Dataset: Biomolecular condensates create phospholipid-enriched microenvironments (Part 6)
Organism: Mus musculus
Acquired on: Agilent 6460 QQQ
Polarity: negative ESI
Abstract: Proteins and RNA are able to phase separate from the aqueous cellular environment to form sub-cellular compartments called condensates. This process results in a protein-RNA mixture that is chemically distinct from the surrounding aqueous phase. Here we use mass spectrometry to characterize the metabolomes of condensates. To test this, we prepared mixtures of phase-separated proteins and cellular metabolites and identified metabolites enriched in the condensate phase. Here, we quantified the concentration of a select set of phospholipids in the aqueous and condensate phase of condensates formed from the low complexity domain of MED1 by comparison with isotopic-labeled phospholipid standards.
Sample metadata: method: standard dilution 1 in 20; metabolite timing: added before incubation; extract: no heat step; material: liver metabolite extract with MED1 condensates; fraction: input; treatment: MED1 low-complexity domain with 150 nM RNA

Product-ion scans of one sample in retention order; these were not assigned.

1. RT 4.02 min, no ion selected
strong (>30%): 241.200

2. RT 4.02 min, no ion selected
strong (>30%): 241.000

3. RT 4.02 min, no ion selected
strong (>30%): 255.200

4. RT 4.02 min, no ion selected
strong (>30%): 288.290

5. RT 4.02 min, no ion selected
strong (>30%): 241.200

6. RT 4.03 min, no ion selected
strong (>30%): 241.000

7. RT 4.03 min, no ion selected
strong (>30%): 255.200

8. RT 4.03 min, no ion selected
strong (>30%): 288.290

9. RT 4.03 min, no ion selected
strong (>30%): 241.200

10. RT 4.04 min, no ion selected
strong (>30%): 241.000

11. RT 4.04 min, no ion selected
strong (>30%): 255.200

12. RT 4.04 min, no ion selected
strong (>30%): 288.290

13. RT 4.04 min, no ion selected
strong (>30%): 241.200

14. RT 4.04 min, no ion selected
strong (>30%): 241.000

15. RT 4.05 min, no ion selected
strong (>30%): 255.200

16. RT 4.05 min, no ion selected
strong (>30%): 288.290

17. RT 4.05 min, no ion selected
strong (>30%): 241.200

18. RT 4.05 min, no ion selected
strong (>30%): 241.000

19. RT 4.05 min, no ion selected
strong (>30%): 255.200

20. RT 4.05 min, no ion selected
strong (>30%): 288.290

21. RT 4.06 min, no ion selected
strong (>30%): 241.200

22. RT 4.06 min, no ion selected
strong (>30%): 241.000

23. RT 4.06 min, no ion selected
strong (>30%): 255.200

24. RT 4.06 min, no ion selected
strong (>30%): 288.290

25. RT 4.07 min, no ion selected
strong (>30%): 241.200

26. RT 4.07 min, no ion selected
strong (>30%): 241.000

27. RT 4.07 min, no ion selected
strong (>30%): 255.200

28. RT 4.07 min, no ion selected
strong (>30%): 288.290

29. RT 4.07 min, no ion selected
strong (>30%): 241.200

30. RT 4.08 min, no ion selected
strong (>30%): 241.000

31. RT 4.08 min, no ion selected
strong (>30%): 255.200

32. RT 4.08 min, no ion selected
strong (>30%): 288.290

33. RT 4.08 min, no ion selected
strong (>30%): 241.200

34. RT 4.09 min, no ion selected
strong (>30%): 241.000

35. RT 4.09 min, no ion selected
strong (>30%): 255.200

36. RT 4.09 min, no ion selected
strong (>30%): 288.290

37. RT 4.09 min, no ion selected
strong (>30%): 241.200

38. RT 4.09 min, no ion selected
strong (>30%): 241.000

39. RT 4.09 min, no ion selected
strong (>30%): 255.200

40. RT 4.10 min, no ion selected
strong (>30%): 288.290

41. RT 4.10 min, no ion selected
strong (>30%): 241.200

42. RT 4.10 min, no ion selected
strong (>30%): 241.000

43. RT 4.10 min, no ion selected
strong (>30%): 255.200

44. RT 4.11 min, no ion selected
strong (>30%): 288.290

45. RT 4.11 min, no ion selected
strong (>30%): 241.200

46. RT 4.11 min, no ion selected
strong (>30%): 241.000

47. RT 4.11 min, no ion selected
strong (>30%): 255.200

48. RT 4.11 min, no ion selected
strong (>30%): 288.290

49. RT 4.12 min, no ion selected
strong (>30%): 241.200

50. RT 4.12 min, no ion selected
strong (>30%): 241.000

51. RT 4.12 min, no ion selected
strong (>30%): 255.200

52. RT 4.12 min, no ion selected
strong (>30%): 288.290

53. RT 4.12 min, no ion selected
strong (>30%): 241.200

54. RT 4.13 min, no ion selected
strong (>30%): 241.000

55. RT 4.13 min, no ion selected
strong (>30%): 255.200

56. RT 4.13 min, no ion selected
strong (>30%): 288.290

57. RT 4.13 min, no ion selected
strong (>30%): 241.200

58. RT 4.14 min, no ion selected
strong (>30%): 241.000

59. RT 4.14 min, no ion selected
strong (>30%): 255.200

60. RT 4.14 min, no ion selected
strong (>30%): 288.290

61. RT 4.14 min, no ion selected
strong (>30%): 241.200

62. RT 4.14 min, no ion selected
strong (>30%): 241.000

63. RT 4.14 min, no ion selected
strong (>30%): 255.200

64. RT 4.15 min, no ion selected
strong (>30%): 288.290

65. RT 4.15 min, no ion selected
strong (>30%): 241.200

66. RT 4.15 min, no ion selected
strong (>30%): 241.000

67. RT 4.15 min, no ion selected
strong (>30%): 255.200

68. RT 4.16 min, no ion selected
strong (>30%): 288.290

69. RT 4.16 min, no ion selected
strong (>30%): 241.200

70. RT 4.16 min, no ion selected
strong (>30%): 241.000

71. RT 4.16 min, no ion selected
strong (>30%): 255.200

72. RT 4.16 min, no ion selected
strong (>30%): 288.290

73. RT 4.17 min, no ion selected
strong (>30%): 241.200

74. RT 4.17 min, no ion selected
strong (>30%): 241.000

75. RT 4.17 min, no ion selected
strong (>30%): 255.200

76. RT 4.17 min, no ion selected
strong (>30%): 288.290

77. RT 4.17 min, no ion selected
strong (>30%): 241.200

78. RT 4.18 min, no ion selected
strong (>30%): 241.000

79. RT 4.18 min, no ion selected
strong (>30%): 255.200

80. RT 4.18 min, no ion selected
strong (>30%): 288.290

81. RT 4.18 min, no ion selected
strong (>30%): 241.200

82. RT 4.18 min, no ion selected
strong (>30%): 241.000

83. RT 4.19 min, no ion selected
strong (>30%): 255.200

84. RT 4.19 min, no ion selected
strong (>30%): 288.290

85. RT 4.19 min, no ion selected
strong (>30%): 241.200

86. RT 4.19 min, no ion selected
strong (>30%): 241.000

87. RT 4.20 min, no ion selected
strong (>30%): 255.200

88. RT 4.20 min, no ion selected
strong (>30%): 288.290

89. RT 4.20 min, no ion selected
strong (>30%): 241.200

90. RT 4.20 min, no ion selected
strong (>30%): 241.000

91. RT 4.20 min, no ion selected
strong (>30%): 255.200
